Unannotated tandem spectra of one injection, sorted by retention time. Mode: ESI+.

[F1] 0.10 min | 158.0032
78.998 <8>; 88.970 <5>; 90.948 <9>; 97.008 <36>; 106.992 <47>; 107.951 <6>; 113.964 <12>; 114.057 <3>; 116.071 <7>; 117.961 <2>; 125.003 <100>; 125.961 <7>; 128.951 <29>; 131.974 <12>; 135.945 <15>; 146.961 <20>; 149.985 <4>; 153.956 <10>

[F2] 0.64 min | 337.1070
98.061 <3>; 100.114 <11>; 133.019 <13>; 152.000 <2>; 177.046 <20>; 207.059 <3>; 221.073 <13>; 233.072 <5>; 239.152 <6>; 247.051 <5>; 274.993 <6>; 290.966 <5>; 291.074 <55>; 292.083 <4>; 293.001 <40>; 298.011 <3>; 313.984 <28>; 316.021 <10>; 337.111 <100>

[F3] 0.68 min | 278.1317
84.961 <2>; 116.072 <3>; 149.023 <12>; 163.028 <4>; 200.918 <4>; 207.054 <4>; 213.077 <2>; 213.926 <2>; 218.932 <3>; 219.060 <2>; 228.913 <3>; 233.069 <5>; 251.085 <3>; 254.910 <4>; 256.908 <5>; 259.077 <4>; 259.090 <5>; 259.115 <100>; 260.118 <27>; 261.120 <5>; 272.925 <3>; 274.924 <3>; 278.131 <23>

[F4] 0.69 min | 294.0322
87.045 <4>; 89.061 <4>; 93.071 <4>; 95.087 <6>; 98.977 <22>; 116.988 <18>; 118.973 <6>; 134.997 <32>; 147.033 <7>; 189.046 <22>; 192.987 <15>; 210.995 <100>; 212.000 <5>; 216.894 <6>; 225.066 <4>; 229.005 <85>; 231.057 <5>; 234.903 <5>; 244.886 <27>; 247.019 <5>; 253.009 <39>; 254.912 <12>; 267.886 <5>; 271.020 <91>; 272.022 <13>; 272.886 <15>; 272.925 <14>; 285.896 <5>

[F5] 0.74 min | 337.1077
83.086 <3>; 100.114 <10>; 133.018 <5>; 167.101 <2>; 177.046 <13>; 183.938 <2>; 189.046 <2>; 195.056 <3>; 207.056 <2>; 221.073 <17>; 247.051 <4>; 247.088 <4>; 254.808 <2>; 291.028 <3>; 291.075 <68>; 292.082 <9>; 315.891 <5>; 337.104 <100>

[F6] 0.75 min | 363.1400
89.060 <100>; 99.922 <5>; 125.000 <92>; 133.088 <42>; 137.973 <5>; 140.069 <7>; 149.026 <29>; 151.036 <6>; 169.028 <35>; 202.086 <8>; 213.056 <6>; 237.075 <7>; 239.086 <76>; 246.947 <7>; 250.942 <6>; 297.097 <28>

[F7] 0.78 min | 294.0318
98.976 <34>; 116.986 <37>; 118.973 <11>; 134.996 <30>; 147.034 <5>; 149.962 <5>; 171.034 <6>; 189.046 <20>; 192.987 <13>; 210.995 <88>; 216.894 <5>; 229.005 <75>; 231.057 <6>; 234.904 <5>; 244.887 <18>; 246.994 <21>; 253.005 <41>; 254.915 <12>; 265.005 <100>; 266.012 <16>; 267.007 <15>; 270.979 <17>; 271.016 <96>; 272.022 <6>; 272.885 <13>; 272.926 <11>; 283.020 <5>; 289.031 <10>

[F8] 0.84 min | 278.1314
137.059 <3>; 149.023 <21>; 163.030 <3>; 200.918 <6>; 207.058 <4>; 213.926 <4>; 218.932 <3>; 219.058 <3>; 228.915 <6>; 233.073 <5>; 254.911 <8>; 256.909 <6>; 259.089 <5>; 259.115 <100>; 260.118 <28>; 261.124 <5>; 272.926 <4>; 274.924 <4>; 278.131 <26>

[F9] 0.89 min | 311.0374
89.061 <6>; 98.977 <4>; 103.040 <3>; 133.087 <4>; 167.002 <2>; 175.077 <5>; 230.144 <2>; 231.056 <3>; 246.994 <31>; 253.070 <5>; 264.977 <6>; 265.005 <100>; 266.013 <9>; 267.006 <6>; 269.986 <2>; 270.015 <11>; 283.015 <10>; 287.987 <8>; 288.026 <18>; 289.027 <3>; 289.958 <5>; 307.969 <5>

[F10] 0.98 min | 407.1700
87.045 <4>; 89.060 <86>; 98.985 <4>; 113.061 <6>; 125.000 <100>; 126.005 <4>; 133.086 <47>; 134.090 <3>; 140.070 <4>; 166.061 <3>; 169.028 <38>; 177.114 <4>; 213.055 <13>; 257.082 <6>; 277.095 <28>; 283.116 <5>; 287.152 <5>; 302.112 <4>; 328.361 <4>; 339.996 <3>; 407.175 <59>

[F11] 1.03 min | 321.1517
163.027 <9>; 189.043 <7>; 207.054 <19>; 233.069 <20>; 251.080 <13>; 277.095 <96>; 295.106 <2>; 303.141 <100>; 304.144 <17>; 305.147 <2>; 321.152 <73>

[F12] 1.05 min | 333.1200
140.071 <1>; 149.060 <5>; 177.009 <2>; 187.060 <3>; 214.956 <1>; 231.062 <2>; 231.084 <30>; 232.091 <3>; 265.005 <6>; 270.014 <1>; 275.058 <1>; 275.115 <6>; 276.116 <1>; 287.013 <1>; 289.089 <6>; 291.077 <3>; 317.121 <24>; 333.115 <100>

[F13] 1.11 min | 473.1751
93.914 <2>; 121.011 <2>; 146.961 <2>; 200.973 <2>; 331.177 <4>; 375.205 <10>; 393.209 <95>; 394.212 <22>; 407.100 <3>; 455.163 <21>; 456.174 <8>; 473.176 <100>

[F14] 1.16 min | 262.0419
84.961 <3>; 87.045 <100>; 175.099 <4>; 221.019 <12>; 235.089 <3>; 238.933 <4>; 238.990 <5>; 239.003 <4>; 239.026 <84>; 240.029 <6>; 241.027 <4>; 243.087 <3>; 256.943 <4>; 257.036 <18>

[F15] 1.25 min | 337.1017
318.130 <100>

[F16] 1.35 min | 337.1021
81.071 <33>; 94.870 <24>; 95.986 <22>; 108.897 <29>; 163.030 <29>; 196.198 <25>; 209.023 <41>; 318.127 <100>; 319.123 <41>

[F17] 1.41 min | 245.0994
84.961 <1>; 87.045 <1>; 124.087 <12>; 174.074 <1>; 190.076 <1>; 196.089 <3>; 203.039 <1>; 204.930 <1>; 221.018 <1>; 239.026 <7>; 240.033 <2>; 240.915 <1>; 241.025 <2>; 245.099 <100>

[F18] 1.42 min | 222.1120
76.041 <28>; 87.046 <8>; 89.061 <18>; 91.056 <20>; 103.077 <12>; 107.051 <100>; 113.965 <4>; 117.056 <17>; 118.043 <8>; 119.051 <60>; 121.065 <13>; 133.088 <8>; 135.044 <19>; 137.966 <4>; 155.977 <31>; 156.985 <14>; 159.947 <4>; 159.971 <4>; 163.041 <31>; 163.078 <10>; 165.054 <18>; 174.996 <8>; 176.984 <17>; 177.956 <28>; 178.125 <51>; 179.128 <4>; 200.000 <17>; 200.976 <33>

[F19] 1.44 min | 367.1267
163.028 <6>; 189.046 <4>; 207.054 <13>; 233.069 <22>; 234.077 <2>; 251.080 <12>; 277.095 <29>; 278.099 <4>; 321.122 <100>; 322.125 <17>; 323.133 <2>

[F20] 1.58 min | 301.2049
89.060 <100>; 90.063 <10>; 107.071 <2>; 133.086 <60>; 134.089 <10>; 177.112 <17>; 178.115 <4>; 195.122 <4>; 231.084 <3>; 239.149 <3>; 283.175 <44>; 284.178 <16>; 285.180 <4>

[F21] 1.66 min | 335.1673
303.141 <100>; 304.144 <17>; 335.167 <47>

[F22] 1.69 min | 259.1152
155.039 <1>; 173.051 <1>; 199.061 <1>; 218.999 <6>; 237.010 <9>; 237.911 <1>; 259.115 <100>

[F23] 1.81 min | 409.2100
163.028 <3>; 189.043 <3>; 207.054 <8>; 233.070 <12>; 251.080 <7>; 259.085 <2>; 277.095 <13>; 303.111 <2>; 321.121 <12>; 349.183 <3>; 365.148 <84>; 391.193 <75>; 392.197 <16>; 393.199 <3>; 409.204 <100>

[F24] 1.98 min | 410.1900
89.061 <1>; 163.030 <2>; 189.046 <1>; 207.054 <4>; 218.143 <1>; 233.070 <7>; 234.076 <1>; 251.080 <3>; 262.168 <1>; 277.096 <4>; 278.102 <1>; 303.118 <1>; 321.127 <2>; 350.192 <1>; 351.188 <4>; 365.147 <3>; 391.193 <8>; 392.197 <3>; 410.186 <100>

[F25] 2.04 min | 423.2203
321.122 <3>; 391.145 <4>; 391.194 <100>; 392.197 <22>; 393.203 <3>

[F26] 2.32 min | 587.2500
79.055 <5>; 81.034 <6>; 83.050 <5>; 91.055 <3>; 93.070 <3>; 105.071 <3>; 131.087 <5>; 157.102 <3>; 163.028 <5>; 189.043 <5>; 207.054 <16>; 233.070 <27>; 251.080 <15>; 259.085 <3>; 267.105 <9>; 277.096 <27>; 303.111 <6>; 321.122 <11>; 347.138 <6>; 365.148 <4>; 409.176 <4>; 453.203 <4>; 497.227 <9>; 541.253 <100>; 542.256 <33>; 543.258 <5>; 568.303 <5>; 569.303 <3>

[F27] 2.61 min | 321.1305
187.058 <1>; 321.130 <100>

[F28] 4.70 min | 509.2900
81.069 <3>; 87.044 <5>; 89.059 <10>; 93.069 <2>; 95.085 <3>; 107.086 <3>; 109.101 <2>; 133.086 <6>; 133.101 <3>; 199.133 <4>; 243.120 <17>; 244.124 <2>; 261.131 <100>; 262.134 <12>; 323.086 <39>; 324.090 <5>; 329.172 <5>; 331.187 <4>; 341.097 <11>; 389.193 <8>; 391.209 <7>; 449.213 <10>; 450.217 <3>; 451.230 <7>; 509.289 <84>

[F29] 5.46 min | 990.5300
79.055 <66>; 81.070 <89>; 87.045 <49>; 89.060 <73>; 91.055 <83>; 93.070 <96>; 95.086 <94>; 105.070 <73>; 107.086 <65>; 109.101 <47>; 117.070 <62>; 119.086 <84>; 121.101 <71>; 129.070 <50>; 131.086 <100>; 133.103 <66>; 135.117 <48>; 143.085 <56>; 145.101 <81>; 147.117 <62>; 157.101 <63>; 159.117 <61>; 169.101 <61>; 171.117 <81>; 183.117 <52>; 185.132 <54>; 389.320 <51>; 433.318 <52>

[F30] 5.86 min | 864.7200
89.060 <2>; 255.231 <15>; 256.235 <3>; 283.263 <100>; 284.266 <20>; 309.278 <3>; 311.294 <14>; 312.297 <3>; 864.714 <2>

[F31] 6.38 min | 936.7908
81.070 <2>; 85.102 <2>; 87.045 <3>; 89.060 <11>; 95.086 <3>; 125.000 <5>; 133.086 <7>; 169.026 <3>; 283.263 <98>; 284.266 <20>; 309.279 <5>; 311.294 <100>; 312.297 <23>

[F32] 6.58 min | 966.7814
81.070 <3>; 83.086 <2>; 85.102 <4>; 87.045 <2>; 89.060 <7>; 95.086 <4>; 97.102 <2>; 109.101 <2>; 133.086 <4>; 255.232 <2>; 269.247 <47>; 270.251 <8>; 283.263 <100>; 284.266 <18>; 297.278 <91>; 298.282 <17>; 311.294 <61>; 312.297 <10>; 966.780 <5>

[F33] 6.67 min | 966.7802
81.070 <3>; 83.086 <2>; 85.102 <3>; 87.045 <2>; 89.060 <5>; 95.086 <4>; 97.102 <2>; 133.086 <3>; 255.232 <3>; 269.247 <55>; 270.251 <10>; 283.263 <100>; 284.266 <18>; 297.243 <7>; 297.278 <86>; 298.282 <17>; 311.294 <57>; 312.297 <11>; 966.782 <6>

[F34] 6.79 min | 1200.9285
81.070 <2>; 89.060 <5>; 95.086 <4>; 133.086 <3>; 283.263 <98>; 284.266 <17>; 311.294 <100>; 312.297 <19>

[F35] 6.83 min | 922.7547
81.070 <2>; 83.086 <2>; 85.102 <2>; 89.060 <4>; 95.086 <4>; 97.102 <2>; 109.101 <2>; 133.086 <3>; 255.232 <2>; 269.247 <56>; 270.250 <10>; 283.263 <100>; 284.266 <20>; 297.278 <91>; 298.282 <18>; 311.294 <58>; 312.297 <11>; 922.756 <5>

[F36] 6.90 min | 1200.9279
81.070 <2>; 89.060 <4>; 95.086 <3>; 133.086 <2>; 283.263 <100>; 284.266 <17>; 311.294 <94>; 312.297 <18>

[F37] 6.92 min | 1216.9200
89.060 <4>; 95.086 <3>; 255.232 <12>; 283.263 <100>; 284.266 <17>; 311.294 <12>; 312.297 <2>

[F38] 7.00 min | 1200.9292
81.071 <2>; 89.060 <4>; 95.086 <2>; 133.086 <2>; 283.263 <100>; 284.266 <17>; 311.294 <95>; 312.297 <19>

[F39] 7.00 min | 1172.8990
89.060 <3>; 255.232 <12>; 283.233 <5>; 283.263 <100>; 284.266 <18>; 311.294 <12>; 312.297 <2>

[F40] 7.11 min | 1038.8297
81.071 <3>; 83.086 <2>; 89.060 <5>; 95.086 <4>; 97.102 <2>; 133.086 <3>; 283.263 <26>; 284.267 <4>; 297.227 <2>; 297.247 <10>; 297.278 <78>; 298.282 <15>; 309.278 <2>; 311.294 <100>; 312.297 <19>; 325.278 <5>; 325.315 <6>; 1038.835 <4>

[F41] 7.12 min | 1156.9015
89.060 <3>; 95.086 <3>; 133.086 <2>; 283.263 <100>; 284.266 <17>; 311.294 <98>; 312.297 <18>

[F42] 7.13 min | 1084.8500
89.060 <3>; 255.232 <9>; 283.233 <5>; 283.263 <100>; 284.266 <18>; 311.294 <11>; 312.297 <2>

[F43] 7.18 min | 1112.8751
89.060 <3>; 95.086 <2>; 283.263 <100>; 284.266 <18>; 311.294 <95>; 312.297 <19>

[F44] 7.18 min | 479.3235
98.985 <79>; 100.989 <4>; 116.995 <2>; 124.938 <26>; 142.948 <3>; 200.238 <2>; 311.135 <12>; 479.323 <100>

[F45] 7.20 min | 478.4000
98.985 <100>; 100.989 <3>; 116.995 <2>; 124.938 <13>; 311.136 <7>

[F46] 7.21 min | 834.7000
85.102 <4>; 87.045 <3>; 89.060 <9>; 95.086 <3>; 97.101 <2>; 133.086 <4>; 200.237 <88>; 201.241 <21>; 269.247 <47>; 270.251 <9>; 283.263 <100>; 284.266 <20>; 297.278 <89>; 298.282 <17>; 311.294 <73>; 312.297 <9>; 834.706 <4>

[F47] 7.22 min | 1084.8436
255.231 <16>; 256.235 <3>; 283.263 <100>; 284.266 <18>; 311.294 <15>; 312.297 <3>

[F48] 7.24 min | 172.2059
83.087 <2>; 85.103 <1>; 88.114 <5>; 89.072 <1>; 116.145 <5>; 128.145 <12>; 130.063 <7>; 130.161 <7>; 131.164 <2>; 132.057 <1>; 133.064 <1>; 172.209 <100>

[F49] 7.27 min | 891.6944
89.060 <2>; 101.060 <11>; 283.263 <4>; 289.153 <4>; 309.279 <4>; 311.294 <7>; 457.341 <100>; 458.344 <27>

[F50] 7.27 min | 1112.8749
89.060 <3>; 95.086 <3>; 283.263 <100>; 284.266 <17>; 311.294 <95>; 312.297 <19>

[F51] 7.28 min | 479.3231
98.985 <87>; 100.989 <4>; 124.938 <25>; 142.948 <2>; 311.135 <12>; 479.323 <100>

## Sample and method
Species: Homo sapiens
Acquired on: Q Exactive
Preparation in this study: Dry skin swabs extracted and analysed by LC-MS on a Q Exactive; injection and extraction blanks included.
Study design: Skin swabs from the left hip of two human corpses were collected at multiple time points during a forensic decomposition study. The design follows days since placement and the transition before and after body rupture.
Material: skin swab, left hip (dry swab)
Time: 6 days since placement
Clinical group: post rupture
Dataset: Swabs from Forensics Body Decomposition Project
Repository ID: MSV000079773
